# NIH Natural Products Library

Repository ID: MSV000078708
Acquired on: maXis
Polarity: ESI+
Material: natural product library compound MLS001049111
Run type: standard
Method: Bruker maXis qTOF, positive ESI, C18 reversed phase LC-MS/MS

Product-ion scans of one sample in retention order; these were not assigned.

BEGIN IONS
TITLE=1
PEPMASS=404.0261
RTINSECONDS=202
384.843 20
359.233 32
339.353 32
337.165 57
336.119 100
279.074 43
278.244 42
252.063 33
251.065 31
233.828 37
210.062 45
181.029 10
180.946 39
165.073 42
143.888 42
132.991 42
119.022 40
99.068 42
END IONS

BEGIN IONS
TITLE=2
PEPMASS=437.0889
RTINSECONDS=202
418.477 56
361.194 48
359.845 41
352.879 56
310.989 57
300.159 33
300.073 72
299.935 24
297.991 17
277.829 91
270.916 48
223.922 46
214.983 48
190.932 100
175.038 76
END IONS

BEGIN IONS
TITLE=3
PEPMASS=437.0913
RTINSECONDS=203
435.188 49
433.512 46
419.296 23
400.086 58
378.041 100
372.412 75
368.902 65
345.061 42
340.224 67
334.211 44
325.834 77
325.145 58
322.813 81
301.212 60
286.876 37
279.751 79
269.863 61
269.004 75
265.094 75
259.050 19
245.128 53
244.763 47
211.959 81
202.919 72
197.968 67
194.888 54
151.071 68
139.005 81
116.081 75
END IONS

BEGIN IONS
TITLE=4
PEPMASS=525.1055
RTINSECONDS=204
447.194 62
432.812 100
389.861 96
372.877 46
370.797 67
366.986 73
339.981 75
339.090 58
322.016 10
302.883 54
293.903 29
280.130 87
260.982 75
254.982 73
210.949 54
198.893 85
195.809 89
END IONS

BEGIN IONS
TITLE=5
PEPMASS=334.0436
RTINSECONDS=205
316.137 55
309.150 35
291.160 31
290.159 34
288.145 35
286.115 32
272.140 33
261.120 41
240.109 33
234.112 30
234.069 33
233.105 100
221.887 34
219.089 30
217.075 43
206.064 37
205.076 82
204.067 35
203.064 64
200.077 37
195.974 33
190.073 37
190.051 34
186.950 39
176.079 47
174.983 32
169.076 36
164.062 32
163.082 37
163.034 46
162.026 36
156.071 34
141.021 36
131.057 48
125.102 43
108.092 43
END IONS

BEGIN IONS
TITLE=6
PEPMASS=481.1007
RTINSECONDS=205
479.246 69
477.741 48
460.170 95
459.133 29
447.245 58
441.171 26
417.737 58
387.241 52
386.724 100
369.939 40
368.880 39
341.249 73
341.138 19
324.962 45
313.212 82
308.902 87
308.842 34
285.862 60
279.158 44
277.041 52
269.121 79
267.934 53
239.924 40
196.066 48
144.955 81
END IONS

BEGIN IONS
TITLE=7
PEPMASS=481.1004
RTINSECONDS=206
479.259 76
463.240 35
446.104 47
429.374 45
423.226 45
412.195 77
391.234 50
375.202 18
365.021 44
352.786 63
343.809 58
332.409 50
322.105 61
316.957 52
314.019 69
307.382 58
300.964 52
297.116 48
296.999 39
280.863 74
276.905 60
273.030 73
261.024 50
255.299 55
246.251 68
242.914 52
225.017 61
221.863 48
199.101 81
180.893 27
168.947 100
168.073 44
154.090 63
142.973 56
101.049 77
100.069 50
END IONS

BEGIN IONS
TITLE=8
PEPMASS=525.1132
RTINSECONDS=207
504.256 67
497.268 65
475.798 65
467.172 63
458.536 24
456.883 53
443.745 73
442.094 61
418.937 86
395.924 90
340.873 55
337.114 10
319.879 27
302.966 82
297.809 82
274.093 88
273.106 92
239.092 100
239.027 80
198.041 88
149.967 24
144.065 96
END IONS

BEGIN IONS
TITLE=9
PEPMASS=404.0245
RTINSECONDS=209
369.281 24
362.823 26
339.200 33
338.910 12
337.125 37
336.121 35
336.069 28
314.845 24
291.982 16
284.870 29
279.804 41
279.067 41
278.095 41
262.057 26
259.104 35
252.075 24
251.070 89
249.233 28
248.938 27
236.912 24
234.093 17
233.984 23
229.804 28
224.080 33
223.071 45
210.066 26
209.014 33
201.010 25
195.075 21
181.198 36
179.962 36
169.066 37
169.032 33
149.028 38
121.028 38
99.066 100
END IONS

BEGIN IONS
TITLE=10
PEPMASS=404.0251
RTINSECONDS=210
396.266 35
384.231 23
375.823 23
343.174 24
337.129 28
336.723 22
336.120 100
332.772 19
319.229 23
316.861 22
308.084 16
286.792 18
279.055 44
278.085 44
268.935 26
261.832 16
260.911 22
252.075 41
251.072 62
236.885 28
223.063 18
222.089 29
197.061 43
196.082 35
195.078 24
194.928 42
183.100 15
183.081 22
182.957 32
167.030 28
163.074 42
158.935 30
130.063 35
100.943 16
100.075 34
99.071 37
END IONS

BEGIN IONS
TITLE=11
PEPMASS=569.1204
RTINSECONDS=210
565.981 18
527.930 68
507.297 64
506.795 60
468.245 74
409.383 42
404.858 68
399.867 73
381.730 44
344.344 73
340.830 100
329.097 48
312.941 45
239.065 27
236.163 55
164.956 50
156.944 77
END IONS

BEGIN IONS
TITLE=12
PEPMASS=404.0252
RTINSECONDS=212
337.120 22
336.124 46
334.306 23
327.899 21
311.151 27
305.928 16
282.868 13
279.069 18
278.095 19
278.065 16
276.286 18
275.093 18
271.077 15
268.863 25
268.168 19
253.069 13
252.069 60
251.069 100
235.927 18
224.975 21
224.071 18
223.003 21
221.067 15
215.962 14
211.097 25
211.073 24
209.051 24
205.068 20
197.058 18
197.025 20
179.088 19
165.067 24
152.154 16
139.071 17
100.073 17
99.070 70
END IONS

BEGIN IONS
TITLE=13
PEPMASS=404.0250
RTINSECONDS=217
338.119 15
337.120 40
336.121 78
335.307 14
324.223 15
302.966 14
289.128 16
279.057 13
277.853 20
273.938 18
253.062 13
252.071 47
251.068 100
249.054 14
245.945 14
243.970 16
239.064 13
233.053 18
232.066 14
223.070 30
222.074 17
221.786 15
215.977 13
210.059 13
208.979 15
203.957 14
198.057 19
197.059 20
195.077 19
194.061 13
193.061 14
181.959 18
178.087 17
165.065 15
100.073 14
99.069 64
END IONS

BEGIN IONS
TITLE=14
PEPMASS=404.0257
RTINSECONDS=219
337.121 24
336.122 100
336.044 17
336.007 16
281.120 17
278.074 27
257.134 16
253.103 16
252.071 48
251.068 83
250.986 20
243.221 15
241.196 15
238.060 14
237.059 16
229.102 19
223.075 26
222.068 17
221.060 14
221.028 17
209.060 15
207.073 20
195.084 19
181.059 17
173.027 16
169.060 15
166.069 17
153.803 20
142.053 17
138.098 17
133.072 15
100.072 20
99.067 67
98.953 18
98.059 15
98.019 19
END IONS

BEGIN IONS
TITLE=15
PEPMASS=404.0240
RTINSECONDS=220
379.936 9
362.917 9
349.385 11
338.131 14
337.129 17
336.121 56
308.087 8
293.115 9
279.857 8
279.065 41
278.082 22
263.060 8
262.086 9
261.043 9
253.067 9
252.073 14
251.117 8
251.068 70
250.952 9
238.061 8
224.081 9
223.182 12
223.076 33
221.060 11
210.069 11
199.972 9
197.060 14
195.080 8
193.073 8
179.089 8
165.073 9
157.951 12
151.051 9
136.920 10
100.069 10
99.067 100
END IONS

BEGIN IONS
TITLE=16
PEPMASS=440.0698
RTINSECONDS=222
396.150 14
388.915 19
381.124 11
381.058 13
361.244 19
361.198 26
354.414 42
338.189 23
336.902 23
289.075 28
273.106 24
272.853 19
263.874 17
246.126 32
245.153 22
245.127 30
236.992 28
211.102 35
193.203 12
175.033 23
165.014 13
152.076 26
151.076 100
143.073 36
END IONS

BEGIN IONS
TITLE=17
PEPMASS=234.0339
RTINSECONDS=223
228.069 54
218.114 43
217.104 47
216.100 49
189.919 31
189.086 35
186.072 24
180.920 35
178.997 39
176.075 40
174.994 100
170.061 33
169.928 32
165.055 37
163.118 23
162.067 35
142.068 35
139.000 52
132.075 37
END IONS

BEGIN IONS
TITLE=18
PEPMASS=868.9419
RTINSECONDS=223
794.932 12
744.106 12
653.344 13
632.828 15
631.181 12
602.977 12
579.541 12
534.094 7
533.657 9
516.871 6
486.986 13
478.846 8
470.068 16
469.899 10
469.086 20
468.078 78
467.521 6
467.091 22
466.218 4
466.162 7
466.080 100
465.402 16
461.853 14
427.676 10
426.134 13
403.869 14
387.703 13
387.346 6
357.395 19
347.168 17
325.112 12
216.943 13
199.871 14
146.141 9
107.974 15
105.933 13
END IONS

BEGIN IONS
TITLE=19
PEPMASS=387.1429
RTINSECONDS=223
309.083 35
294.084 40
287.031 22
275.090 26
229.120 24
206.135 31
205.132 100
179.959 36
178.118 43
177.997 28
153.170 37
151.007 46
END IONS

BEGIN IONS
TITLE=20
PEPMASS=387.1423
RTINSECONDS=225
385.289 13
373.231 13
359.245 9
312.895 16
291.907 9
245.066 11
223.146 6
215.089 11
213.108 9
207.139 23
206.129 9
205.128 100
205.048 11
197.051 2
178.119 34
162.173 10
161.020 7
158.968 11
146.927 14
142.873 12
END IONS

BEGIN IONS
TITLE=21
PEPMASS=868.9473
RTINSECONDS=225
710.731 17
695.758 29
676.919 23
656.732 8
650.778 11
642.882 24
635.726 11
626.989 20
607.218 18
591.964 12
563.054 17
522.757 14
518.135 13
472.319 8
472.042 10
469.085 39
468.074 41
467.085 56
467.005 14
466.158 16
466.081 100
462.662 23
454.925 11
416.981 12
335.256 17
334.019 11
333.775 11
331.158 8
263.144 27
224.051 20
214.931 18
214.182 19
198.004 19
188.034 16
145.831 23
133.088 23
END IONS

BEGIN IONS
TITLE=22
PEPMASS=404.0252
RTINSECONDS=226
370.851 7
337.125 17
336.122 88
336.066 5
308.083 6
279.065 37
278.992 5
278.083 17
276.326 6
266.912 5
262.063 7
261.050 6
257.872 6
252.889 6
252.075 30
251.070 100
246.954 6
238.069 6
230.254 5
225.098 5
223.073 11
222.059 5
221.101 7
221.061 17
209.057 5
197.059 10
166.091 7
166.072 5
165.068 11
149.137 7
127.911 5
114.011 5
108.065 5
100.069 7
99.069 55
99.049 6
END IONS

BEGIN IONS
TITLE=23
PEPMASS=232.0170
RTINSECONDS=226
219.112 43
218.082 56
187.061 100
186.056 48
175.078 51
163.115 47
156.907 63
138.956 64
133.058 39
129.913 51
END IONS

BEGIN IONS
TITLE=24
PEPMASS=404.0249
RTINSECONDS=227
338.123 5
337.122 15
336.120 97
318.108 7
309.303 6
292.083 5
281.066 5
280.068 5
279.115 5
279.066 39
278.078 15
263.077 5
262.090 5
252.072 23
251.068 100
225.073 6
224.073 7
223.072 19
221.100 8
221.058 13
211.070 5
210.065 4
209.062 5
197.056 8
194.194 5
194.059 6
181.067 7
179.091 5
178.122 6
177.979 5
166.077 6
152.063 5
138.942 4
113.989 6
100.069 10
99.068 51
END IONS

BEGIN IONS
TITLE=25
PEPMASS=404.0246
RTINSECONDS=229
338.127 5
337.126 17
336.123 95
308.094 5
279.061 14
278.081 13
277.073 5
271.883 5
263.075 5
253.071 6
252.070 17
251.069 100
249.060 4
239.070 5
238.076 5
233.063 5
223.073 13
222.101 4
221.102 6
221.058 15
215.801 6
213.067 5
210.070 8
209.054 4
207.082 4
206.129 5
203.083 5
197.055 7
195.080 6
165.071 9
149.193 4
125.010 4
100.070 4
100.057 6
99.094 5
99.068 44
END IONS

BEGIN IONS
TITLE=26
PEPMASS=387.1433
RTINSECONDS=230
207.136 3
206.134 11
205.131 100
196.131 3
179.116 3
178.119 27
173.085 2
165.951 2
109.102 3
101.883 2
100.929 2
END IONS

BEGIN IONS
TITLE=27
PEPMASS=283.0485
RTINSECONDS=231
281.167 16
240.087 18
223.131 18
212.908 21
207.136 20
206.138 20
205.133 100
203.040 14
197.053 21
196.138 25
185.922 18
183.100 21
180.085 28
179.120 15
178.120 74
178.082 14
175.062 19
168.114 25
151.901 13
151.083 21
135.056 17
134.093 8
126.983 16
119.135 21
110.098 25
101.079 17
94.979 19
END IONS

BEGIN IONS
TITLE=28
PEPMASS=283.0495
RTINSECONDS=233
269.980 18
242.936 19
234.952 26
206.123 25
205.132 100
182.900 33
179.189 8
178.220 9
178.188 14
178.167 21
178.121 84
131.004 39
118.922 20
113.962 17
112.904 39
100.995 16
100.073 21
END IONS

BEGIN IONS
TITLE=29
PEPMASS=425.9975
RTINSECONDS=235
391.178 38
355.186 60
314.202 59
295.184 55
293.831 43
288.266 57
277.064 57
271.159 71
270.975 66
268.110 43
268.080 100
261.017 36
260.920 62
253.106 55
251.119 78
245.078 40
238.068 41
233.989 40
207.039 78
178.835 9
175.028 71
172.894 55
138.124 59
136.059 48
117.050 79
END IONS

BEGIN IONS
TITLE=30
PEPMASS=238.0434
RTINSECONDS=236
232.989 6
194.197 56
192.020 18
169.957 38
168.921 44
166.968 20
152.931 28
134.102 53
105.064 38
101.947 100
END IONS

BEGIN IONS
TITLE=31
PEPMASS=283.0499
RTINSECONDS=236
267.128 14
266.145 14
240.096 17
239.098 19
226.923 14
226.075 3
211.088 13
206.131 19
205.861 21
205.130 100
198.094 17
196.132 9
184.149 12
183.102 6
179.133 14
178.118 42
178.016 16
170.100 15
168.076 14
165.905 18
162.922 19
148.948 10
133.003 3
123.073 9
107.085 21
106.881 8
103.076 16
102.124 13
100.079 20
97.972 13
END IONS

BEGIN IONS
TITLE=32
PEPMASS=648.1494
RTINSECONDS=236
573.095 48
528.858 51
515.880 11
515.519 37
515.207 14
507.081 53
492.222 59
468.085 18
466.071 66
463.120 41
448.238 49
439.057 49
435.848 29
417.029 77
384.933 59
372.842 32
366.867 47
362.822 49
326.204 45
314.873 37
293.109 48
278.058 60
251.015 59
230.106 45
205.130 64
177.111 74
175.091 47
144.077 63
133.086 100
132.987 38
111.071 59
END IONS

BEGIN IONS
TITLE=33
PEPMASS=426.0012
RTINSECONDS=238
400.799 30
375.194 33
371.230 47
342.268 37
341.219 38
315.142 14
273.073 40
258.115 38
257.090 37
248.063 27
247.051 37
246.070 82
245.066 37
242.093 41
237.943 18
237.071 10
236.906 29
236.116 51
236.068 100
218.053 11
199.115 53
194.084 36
164.968 43
138.129 85
135.001 35
121.061 37
END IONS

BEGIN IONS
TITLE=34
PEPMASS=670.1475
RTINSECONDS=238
668.222 50
667.867 35
667.378 44
632.788 83
603.036 30
564.802 50
520.956 91
514.914 28
511.050 61
510.187 67
494.972 69
487.812 20
475.898 83
473.227 78
459.000 50
412.809 56
403.900 54
371.848 91
368.971 41
358.834 74
349.828 59
341.966 76
332.195 39
298.919 78
288.929 50
278.892 43
278.082 100
255.064 76
237.258 24
234.867 57
200.964 37
194.966 67
186.917 54
179.133 24
END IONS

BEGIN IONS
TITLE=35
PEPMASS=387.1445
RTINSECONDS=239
206.134 12
205.131 100
196.129 2
179.125 3
178.120 26
END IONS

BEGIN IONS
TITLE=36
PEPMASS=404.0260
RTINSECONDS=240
338.126 4
337.125 25
336.123 100
308.089 3
296.111 2
292.096 3
281.107 2
281.062 2
280.072 5
279.065 27
278.083 13
272.114 2
263.066 3
261.854 2
261.065 3
253.073 6
252.072 19
251.070 96
238.061 4
224.079 5
223.074 7
221.061 5
217.057 3
213.797 2
207.071 2
197.062 4
195.084 3
192.086 2
181.063 2
167.084 4
165.069 8
100.072 2
99.068 35
END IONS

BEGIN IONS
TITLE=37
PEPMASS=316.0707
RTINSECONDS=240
299.174 4
290.901 6
277.316 6
272.153 8
271.155 13
266.909 5
264.029 5
254.073 4
228.152 11
225.002 3
161.090 11
160.086 100
157.064 4
147.035 6
142.982 8
142.113 6
137.970 5
137.115 6
135.008 7
134.061 5
132.052 8
119.062 16
106.877 4
105.037 5
97.042 7
95.944 4
END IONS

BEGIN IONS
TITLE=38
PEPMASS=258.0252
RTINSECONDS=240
235.117 5
234.943 9
232.076 7
231.083 34
230.081 100
229.062 7
228.063 6
212.061 7
210.056 7
202.055 9
200.082 8
190.059 9
188.094 7
186.960 4
186.092 22
185.080 19
185.028 5
184.073 20
178.066 5
174.054 6
166.074 6
165.921 10
162.968 7
160.081 8
152.914 7
146.076 9
144.078 8
143.073 8
143.025 5
142.075 6
132.045 5
130.034 6
118.069 5
116.058 8
105.068 6
101.954 6
END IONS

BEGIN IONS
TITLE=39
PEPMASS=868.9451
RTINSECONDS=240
831.986 5
760.977 5
706.090 6
673.681 5
626.047 8
580.979 5
469.079 7
468.143 5
468.076 51
467.160 6
467.084 24
466.081 100
465.239 6
465.209 7
449.064 4
448.091 7
446.382 6
396.987 8
380.017 4
341.304 7
332.061 5
288.699 5
269.030 4
255.872 6
221.117 5
212.003 6
206.024 4
205.156 8
204.020 6
200.967 5
193.995 5
193.123 6
189.015 6
186.004 9
180.002 7
178.872 7
END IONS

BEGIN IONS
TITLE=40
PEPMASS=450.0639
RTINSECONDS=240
388.867 10
380.141 10
378.819 11
325.066 17
318.166 14
299.946 13
285.119 13
280.100 11
279.864 11
269.203 16
268.126 9
258.096 11
237.102 13
233.083 16
222.941 11
213.888 8
189.062 11
188.094 10
174.073 15
164.070 15
161.090 35
160.085 100
158.046 9
149.016 13
143.056 13
133.070 14
126.858 9
120.069 15
119.059 12
114.149 12
112.072 12
110.061 10
106.064 12
105.045 9
104.960 15
98.922 13
END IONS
